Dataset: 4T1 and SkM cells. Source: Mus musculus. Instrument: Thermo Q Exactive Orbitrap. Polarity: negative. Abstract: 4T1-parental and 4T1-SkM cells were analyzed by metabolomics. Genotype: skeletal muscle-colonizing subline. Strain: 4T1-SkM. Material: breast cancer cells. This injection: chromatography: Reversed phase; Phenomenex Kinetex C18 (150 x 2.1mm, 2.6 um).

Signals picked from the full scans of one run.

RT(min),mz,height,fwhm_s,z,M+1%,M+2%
3.79,242.176,5.4e4,2,-,-,-
3.79,147.945,5.2e4,3,-,-,-
3.79,100.966,4.9e4,4,-,-,-
3.79,178.962,4.8e4,2,-,-,-
3.79,262.909,4.8e4,2,-,-,-
3.79,172.988,4.5e4,2,-,-,-
3.79,322.876,4.3e4,3,-,-,-
3.79,232.924,4.3e4,4,-,-,-
3.79,418.810,3.8e4,3,-,-,-
3.79,382.550,3.3e4,3,-,-,-
3.79,89.940,3.2e4,3,-,-,-
3.79,185.117,3.2e4,3,-,-,-
3.79,174.933,2.9e4,4,-,-,-
3.79,131.016,2.9e4,2,-,-,-
3.79,283.191,2.7e4,2,-,-,-
3.79,334.260,2.4e4,4,-,-,-
3.79,149.944,2.3e4,3,-,-,-
3.79,115.002,2.3e4,10,-,-,-
3.79,194.927,2.3e4,3,-,-,-
3.79,175.952,2.3e4,2,-,-,-
3.79,236.878,2.0e4,3,-,-,-
3.79,213.149,2.0e4,4,-,-,-
3.79,199.133,1.9e4,7,-,-,-
3.79,103.955,1.8e4,2,-,-,-
3.79,97.958,1.8e4,3,-,-,-
3.79,241.940,1.7e4,3,-,-,-
3.79,207.865,1.7e4,2,-,-,-
3.79,129.018,1.6e4,10,-,-,-
3.79,131.045,1.6e4,3,-,-,-
3.79,189.058,1.2e4,4,-,-,-
3.79,183.102,1.2e4,2,-,-,-
3.79,181.013,1.2e4,9,-,-,-
3.79,240.945,1.2e4,2,-,-,-
3.79,856.543,1.0e4,4,-,-,-
3.79,528.310,8.2e4,4,1,31,-
3.79,164.956,6.5e4,2,-,-,-
3.79,216.918,5.5e4,3,-,-,-
3.79,142.981,5.3e4,3,-,-,-
3.79,348.275,4.1e4,7,-,-,-
3.79,311.169,4.0e4,2,-,-,-
3.79,234.920,3.9e4,4,-,-,-
3.79,88.039,3.2e4,6,-,-,-
3.79,132.029,2.5e4,8,-,-,-
3.79,254.961,2.5e4,2,-,-,-
3.79,226.943,2.4e4,3,-,-,-
3.79,114.055,1.3e4,9,-,-,-
3.79,141.981,1.2e4,6,-,-,-
3.79,580.361,1.1e4,6,-,-,-
3.79,285.914,1.0e4,2,-,-,-
3.80,144.976,7.1e4,4,-,-,-
3.80,164.888,6.2e4,3,-,-,-
3.80,505.988,4.5e4,12,-,-,-
3.80,224.947,3.6e4,5,-,-,-
3.80,161.889,3.1e4,3,-,-,-
3.80,162.888,3.0e4,3,-,-,-
3.80,162.967,2.8e4,2,-,-,-
3.80,204.903,2.4e4,4,-,-,-
3.80,158.889,2.3e4,3,-,-,-
3.80,113.023,2.1e4,26,-,-,-
3.80,354.862,2.1e4,3,-,-,-
3.80,160.888,2.1e4,2,-,-,-
3.80,97.974,1.9e4,3,-,-,-
3.80,156.924,1.9e4,3,-,-,-
3.80,163.889,1.7e4,3,-,-,-
3.80,202.903,1.7e4,4,-,-,-
3.80,318.512,1.7e4,3,-,-,-
3.80,280.450,1.7e4,4,-,-,-
3.80,151.039,1.7e4,13,-,-,-
3.80,166.993,1.5e4,2,-,-,-
3.80,283.918,1.3e4,3,-,-,-
3.80,392.301,1.3e4,6,-,-,-
3.80,299.912,1.1e4,6,-,-,-
3.80,378.286,7.8e3,4,-,-,-
3.81,215.009,9.0e4,7,1,13,-
3.81,133.013,8.5e4,14,-,-,-
3.81,171.138,8.0e4,3,-,-,-
3.81,426.022,7.5e4,12,1,16,-
3.81,294.896,6.8e4,4,-,-,-
3.81,279.870,5.8e4,4,-,-,-
3.81,176.983,4.8e4,3,-,-,-
3.81,142.978,4.3e4,7,-,-,-
3.81,237.915,4.2e4,3,-,-,-
3.81,284.914,4.2e4,3,-,-,-
3.81,301.907,3.9e4,4,-,-,-
3.81,416.815,3.8e4,3,1,24,-
3.81,319.918,3.5e4,5,-,-,-
3.81,146.024,3.4e4,26,-,-,-
3.81,104.034,2.5e4,6,-,-,-
3.81,202.945,2.4e4,9,-,-,-
3.81,352.866,2.2e4,2,-,-,-
3.81,274.888,2.2e4,4,-,-,-
3.81,280.949,2.0e4,4,-,-,-
3.81,136.990,1.9e4,11,-,-,-
3.81,325.184,1.9e4,3,-,-,-
3.81,166.890,1.7e4,4,-,-,-
3.81,442.017,1.5e4,10,-,-,-
3.81,201.904,1.5e4,6,-,-,-
3.81,291.903,1.5e4,3,-,-,-
3.81,294.941,1.4e4,3,-,-,-
3.81,296.892,1.4e4,3,-,-,-
3.81,303.903,1.4e4,4,-,-,-
3.81,282.919,1.4e4,3,-,-,-
3.81,138.979,1.1e4,11,-,-,-
3.81,143.977,1.1e4,3,-,-,-
3.81,272.893,1.1e4,2,-,-,-
3.81,201.949,9.3e3,9,-,-,-
3.81,368.880,8.5e3,4,-,-,-
3.82,316.889,8.0e4,4,1,27,-
3.82,378.852,6.1e4,3,1,32,62
3.82,338.989,6.1e4,11,-,-,-
3.82,296.937,5.8e4,3,-,-,-
3.82,376.856,5.5e4,3,1,23,-
3.82,358.844,5.2e4,3,1,26,-
3.82,242.903,4.3e4,4,-,-,-
3.82,99.970,4.3e4,4,-,-,-
3.82,436.820,4.2e4,4,1,33,56
3.82,241.907,3.9e4,4,-,-,-
3.82,181.939,3.4e4,4,-,-,-
3.82,298.933,3.1e4,3,-,-,-
3.82,118.898,2.7e4,7,-,-,-
3.82,317.922,2.5e4,5,-,-,-
3.82,293.899,2.4e4,4,-,-,-
3.82,298.878,2.4e4,3,-,-,-
3.82,182.936,2.3e4,4,-,-,-
3.82,820.569,2.1e4,3,1,62,-
3.82,402.995,2.0e4,7,-,-,-
3.82,171.047,1.9e4,19,-,-,-
3.82,271.228,1.9e4,3,-,-,-
3.82,314.894,1.8e4,3,-,-,-
3.82,434.824,1.6e4,3,-,-,-
3.82,372.872,1.6e4,4,-,-,-
3.82,300.874,1.5e4,3,-,-,-
3.82,243.069,1.1e4,4,-,-,-
3.82,118.050,7.7e3,3,-,-,-
3.82,158.892,8.8e4,7,-,-,-
3.82,158.992,8.7e4,5,-,-,-
3.82,179.944,7.1e4,4,-,-,-
3.82,260.914,5.7e4,4,-,-,-
3.82,150.888,5.2e4,5,-,-,-
3.82,156.000,5.1e4,22,-,-,-
3.82,256.922,5.1e4,3,-,-,-
3.82,177.948,3.8e4,4,-,-,-
3.82,374.858,3.5e4,5,-,-,-
3.82,185.154,2.8e4,4,-,-,-
3.82,259.917,2.2e4,3,-,-,-
3.82,100.967,1.9e4,4,-,-,-
3.82,166.974,1.9e4,9,-,-,-
3.82,202.938,1.8e4,7,-,-,-
3.82,74.960,1.8e4,6,-,-,-
3.82,152.885,1.6e4,5,-,-,-
3.82,222.951,1.6e4,5,-,-,-
3.82,370.876,1.4e4,4,-,-,-
3.82,214.939,1.4e4,6,-,-,-
3.82,227.041,1.4e4,18,-,-,-
3.82,164.071,1.1e4,3,-,-,-
3.82,133.922,9.8e3,3,-,-,-
3.82,352.894,8.6e3,3,-,-,-
3.83,132.922,7.2e4,6,-,-,-
3.83,161.044,3.2e4,21,-,-,-
3.83,118.950,1.7e4,8,-,-,-
3.83,120.895,1.3e4,5,-,-,-
3.83,346.918,8.7e3,4,-,-,-
3.83,157.068,8.2e3,15,-,-,-
3.84,100.984,7.4e4,11,-,-,-
3.84,392.825,2.7e4,5,-,-,-
3.84,372.862,2.7e4,7,-,-,-
3.84,394.820,1.7e4,6,-,-,-
3.84,269.212,1.5e4,4,-,-,-
3.84,344.922,1.2e4,5,-,-,-
3.84,286.083,9.7e3,11,-,-,-
3.84,288.908,7.8e3,5,-,-,-
3.84,138.889,3.8e4,14,-,-,-
3.84,241.074,3.7e4,13,-,-,-
3.84,254.913,3.1e4,7,-,-,-
3.84,132.945,3.1e4,12,-,-,-
3.84,253.217,2.5e4,31,-,-,-
3.84,241.217,2.5e4,12,-,-,-
3.84,91.029,2.3e4,6,-,-,-
3.84,200.949,1.7e4,10,-,-,-
3.84,157.005,1.2e4,18,-,-,-
3.84,450.840,1.1e4,10,-,-,-
3.84,297.243,1.1e4,3,-,-,-
3.84,482.961,1.1e4,5,-,-,-
3.84,242.860,9.7e3,10,-,-,-
3.84,254.927,8.3e3,3,-,-,-
3.84,199.953,6.1e3,11,-,-,-
3.85,352.857,9.2e4,8,1,24,-
3.85,199.170,8.1e4,3,-,-,-
3.85,184.985,7.8e4,14,-,-,-
3.85,274.872,5.3e4,10,-,-,-
3.85,216.928,4.7e4,8,-,-,-
3.85,240.077,4.6e4,11,-,-,-
3.85,264.952,3.6e4,15,-,-,-
3.85,197.894,3.6e4,11,-,-,-
3.85,222.120,2.5e4,16,-,-,-
3.85,275.879,2.2e4,16,-,-,-
3.85,93.000,2.1e4,14,-,-,-
3.85,175.946,1.6e4,16,-,-,-
3.85,319.044,1.5e4,9,-,-,-
3.85,452.278,1.5e4,4,-,-,-
